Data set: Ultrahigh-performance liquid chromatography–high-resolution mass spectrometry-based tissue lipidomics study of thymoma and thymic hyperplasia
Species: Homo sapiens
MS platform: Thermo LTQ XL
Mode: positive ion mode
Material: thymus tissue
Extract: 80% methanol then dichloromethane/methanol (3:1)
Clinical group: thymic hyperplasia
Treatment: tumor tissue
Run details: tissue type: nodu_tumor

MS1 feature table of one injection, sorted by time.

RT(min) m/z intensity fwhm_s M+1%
7.25 758.219 9.1e3 14 -
7.25 758.202 8.7e3 9 -
7.25 759.805 8.3e3 10 -
7.25 758.926 8.0e3 13 125
7.25 522.595 7.9e3 17 -
7.25 198.709 7.9e3 12 -
7.25 1172.852 7.1e3 5 -
7.25 722.553 5.8e3 10 54
7.25 760.027 5.2e3 9 -
7.25 759.817 5.2e3 14 -
7.25 860.611 5.0e3 12 -
7.25 683.562 4.8e3 8 -
7.25 758.146 4.3e3 5 -
7.26 784.515 1.4e4 12 -
7.26 198.713 1.1e4 16 -
7.26 788.592 8.9e3 12 -
7.26 759.781 5.9e3 17 -
7.26 759.016 4.1e3 8 -
7.28 759.479 1.2e4 7 -
7.28 198.715 7.7e3 19 -
7.28 785.653 5.9e3 6 -
7.28 760.713 5.1e3 11 -
7.28 966.040 4.4e3 11 -
7.28 338.341 4.0e3 12 -
7.29 758.461 2.1e4 5 -
7.29 785.613 2.1e4 11 24
7.29 196.818 1.5e4 6 -
7.29 690.504 8.8e3 12 45
7.29 682.557 8.6e3 10 -
7.29 732.596 5.6e3 11 -
7.29 192.855 5.6e3 10 -
7.29 196.399 5.0e3 11 -
7.29 111.055 3.9e3 12 -
7.31 806.563 1.3e4 14 50
7.31 429.353 5.6e3 11 -
7.31 198.719 4.9e3 8 -
7.31 783.068 4.1e3 11 -
7.33 758.638 3.4e4 5 -
7.33 759.511 1.6e4 3 -
7.33 785.543 1.4e4 15 -
7.33 766.552 1.1e4 5 -
7.33 196.148 9.1e3 12 -
7.33 900.549 7.9e3 15 60
7.33 537.161 5.2e3 5 -
7.33 241.514 3.9e3 7 -
7.34 745.629 3.2e4 12 49
7.34 784.641 1.4e4 13 47
7.34 784.661 1.0e4 13 54
7.34 784.463 8.8e3 6 -
7.34 784.494 7.4e3 9 54
7.34 784.699 6.3e3 9 51
7.36 784.626 2.7e4 13 31
7.36 196.820 1.2e4 4 -
7.37 792.586 1.7e4 14 54
7.37 758.447 8.2e3 4 -
7.41 196.822 9.7e3 10 -
7.41 784.665 6.2e3 6 -
7.41 198.709 6.0e3 6 -
7.41 794.841 4.7e3 28 -
7.41 374.361 4.1e3 6 -
7.42 118.086 7.5e4 11 -
7.44 113.107 6.0e4 5 -
7.44 818.602 1.9e4 11 56
7.44 540.533 1.4e4 14 38
7.44 854.571 5.8e3 14 49
7.44 1138.742 5.2e3 16 60
7.44 775.550 4.5e3 15 75
7.46 632.523 6.2e4 9 32
7.46 1070.714 1.4e4 11 -
7.46 579.579 4.1e3 10 -
7.49 632.606 3.9e3 69 -
7.51 1071.718 9.7e3 7 33
7.53 924.657 2.8e4 12 46
7.53 798.597 1.8e4 12 47
7.53 601.585 1.4e4 9 37
7.53 1087.742 6.9e3 15 62
7.55 556.528 3.9e4 11 26
7.55 909.543 8.3e3 12 45
7.55 196.824 7.9e3 15 -
7.55 137.045 7.1e3 15 -
7.55 887.560 5.4e3 17 58
7.55 810.570 4.2e3 8 58
7.56 132.101 7.1e4 16 -
7.56 100.512 5.0e4 12 -
7.56 524.502 3.8e4 10 27
7.56 100.623 2.4e4 11 -
7.56 932.618 2.0e4 13 56
7.56 957.523 9.2e3 12 48
7.56 860.613 9.1e3 11 55
7.56 930.601 5.3e3 11 36
7.56 690.540 4.3e3 12 30
7.58 116.106 1.4e4 84 -
7.58 569.559 1.1e4 8 42
7.58 572.486 9.5e3 39 -
7.60 748.526 4.4e4 11 38
7.60 100.075 5.2e3 31 -
7.60 531.348 5.0e3 55 -
7.60 198.718 4.1e3 11 -
7.60 113.070 4.1e3 24 -
7.62 494.564 3.1e4 12 29
